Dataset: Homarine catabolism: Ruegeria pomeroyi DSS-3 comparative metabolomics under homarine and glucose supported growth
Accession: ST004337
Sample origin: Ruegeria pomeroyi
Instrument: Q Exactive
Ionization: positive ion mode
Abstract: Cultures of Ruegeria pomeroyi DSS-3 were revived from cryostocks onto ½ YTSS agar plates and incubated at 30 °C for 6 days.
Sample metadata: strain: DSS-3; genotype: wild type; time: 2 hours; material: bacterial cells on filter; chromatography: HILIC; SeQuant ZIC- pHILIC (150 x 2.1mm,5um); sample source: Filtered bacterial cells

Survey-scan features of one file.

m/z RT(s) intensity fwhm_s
151.071 1486 2.3e4 16
115.070 1486 2.1e4 13
173.992 1487 5.7e4 72
100.059 1487 2.9e4 17
61.029 1487 2.6e4 20
199.006 1487 2.4e4 13
184.038 1487 1.8e4 15
140.972 1487 1.7e4 9
198.055 1488 1.5e5 60
101.026 1488 3.8e4 27
253.965 1488 2.9e4 18
259.147 1488 2.6e4 26
127.048 1489 5.5e4 32
140.017 1489 3.5e4 41
102.034 1490 7.1e4 10
172.958 1490 3.4e4 66
120.045 1490 2.4e4 13
120.972 1491 1.1e5 80
328.977 1491 2.2e4 7
180.940 1491 2.1e4 19
61.051 1492 2.8e4 7
219.983 1492 2.7e4 9
158.015 1492 2.6e4 16
123.100 1492 2.4e4 23
217.950 1492 2.3e4 17
183.102 1492 1.9e4 14
199.180 1492 1.8e4 11
143.011 1493 5.0e4 10
99.532 1493 4.8e4 6
185.023 1493 3.6e4 48
159.008 1493 3.2e4 58
216.011 1493 3.1e4 8
187.978 1493 2.9e4 33
152.128 1493 2.8e4 19
128.107 1493 2.3e4 8
172.097 1493 2.1e4 7
119.036 1493 1.9e4 7
281.921 1493 1.8e4 8
327.944 1493 1.8e4 6
62.044 1493 1.7e4 6
